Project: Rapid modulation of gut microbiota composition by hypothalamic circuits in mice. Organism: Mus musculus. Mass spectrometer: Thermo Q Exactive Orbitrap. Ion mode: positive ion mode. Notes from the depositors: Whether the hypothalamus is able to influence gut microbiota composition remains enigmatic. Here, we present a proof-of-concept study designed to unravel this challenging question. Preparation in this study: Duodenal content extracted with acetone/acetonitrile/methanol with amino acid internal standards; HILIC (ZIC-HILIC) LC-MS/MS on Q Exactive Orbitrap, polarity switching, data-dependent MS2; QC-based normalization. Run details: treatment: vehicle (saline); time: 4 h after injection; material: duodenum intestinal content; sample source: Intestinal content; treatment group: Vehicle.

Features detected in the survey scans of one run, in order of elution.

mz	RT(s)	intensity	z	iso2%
529.3083	956	6.1e4	-	-
563.2813	956	5.0e4	-	-
145.9855	956	5.0e4	-	-
431.2608	956	3.8e4	-	-
214.1184	956	3.5e4	-	-
280.6737	959	2.4e5	-	-
443.2243	959	5.6e4	-	-
150.0583	966	1.2e6	-	-
259.0857	966	8.0e5	-	-
156.0696	966	4.3e5	-	-
375.2344	966	3.4e5	-	-
331.2085	966	3.0e5	-	-
205.1188	966	2.5e5	-	-
82.0527	966	7.1e4	-	-
329.2177	966	5.1e4	-	-
164.0846	969	9.1e5	-	-
157.0738	969	7.4e5	-	-
187.0698	969	5.3e5	-	-
84.0574	969	5.1e5	-	-
67.0418	969	4.7e5	-	-
294.2174	969	3.5e5	-	-
164.0909	969	3.0e5	-	-
60.0811	969	2.8e5	-	-
269.1354	969	1.9e5	-	-
93.0448	969	1.8e5	-	-
333.1277	969	1.5e5	-	-
256.0014	969	1.1e5	-	-
194.0326	969	9.3e4	-	-
324.1662	969	8.8e4	-	-
209.0518	969	8.1e4	-	-
230.1861	969	6.1e4	-	-
167.0924	969	5.8e4	-	-
140.0705	969	5.5e4	-	-
81.0643	969	5.4e4	-	-
181.0971	969	4.9e4	-	-
219.1339	969	4.5e4	-	-
267.1715	969	4.3e4	-	-
100.0505	969	3.9e4	-	-
124.1000	972	1.5e6	-	-
72.0809	972	1.2e6	-	-
86.0964	972	1.0e6	-	-
79.9897	972	7.9e5	-	-
306.1591	972	7.4e5	1	-
317.2180	972	5.6e5	-	-
131.0814	972	4.2e5	-	-
150.0763	972	2.8e5	-	-
91.0520	972	2.6e5	-	-
200.0405	972	2.4e5	-	-
70.0651	972	2.3e5	-	-
599.8562	972	2.2e5	2	-
117.0657	972	2.1e5	-	-
83.0405	972	1.8e5	-	-
79.0431	972	1.5e5	-	-
138.1157	972	1.4e5	-	-
152.0540	972	1.1e5	-	-
87.0440	972	9.2e4	-	-
159.1129	972	9.2e4	-	-
110.0598	972	8.0e4	-	-
343.2335	972	7.7e4	-	-
125.1074	972	7.4e4	-	-
114.0817	972	6.4e4	-	-
114.0762	972	5.2e4	-	-
265.0125	972	4.6e4	-	-
141.0481	972	3.8e4	-	-
611.5427	972	3.7e4	-	-
123.0552	975	8.9e5	-	-
167.0895	975	4.7e5	-	-
409.2440	975	3.4e5	-	-
274.2122	975	2.9e5	-	-
349.1900	975	2.4e5	-	-
133.0317	975	1.8e5	-	-
436.7634	975	1.5e5	-	-
471.2923	975	1.4e5	-	-
128.1071	975	1.1e5	-	-
121.0841	975	7.2e4	-	-
404.2496	975	6.3e4	-	-
249.1449	975	4.6e4	-	-
138.0662	975	4.5e4	-	-
97.0635	975	4.2e4	-	-
150.1278	975	3.7e4	-	-
124.0869	978	4.0e5	-	-
345.2241	978	2.5e5	-	-
114.0986	978	2.4e5	-	-
286.1758	978	5.4e4	-	-
74.0601	982	1.4e6	-	-
127.0504	982	3.9e4	-	-
111.0554	985	7.8e5	-	-
161.1284	985	4.9e5	-	-
177.1022	985	4.1e5	-	-
118.0662	985	2.6e5	-	-
361.2187	985	2.1e5	-	-
253.1293	985	1.1e5	-	-
120.0947	985	1.1e5	-	-
161.1073	985	9.5e4	-	-
380.3267	985	8.1e4	-	-
117.1023	985	7.4e4	-	-
139.0949	985	6.6e4	-	-
243.1447	985	6.2e4	-	-
166.0805	985	6.0e4	-	-
132.1131	985	4.6e4	-	-
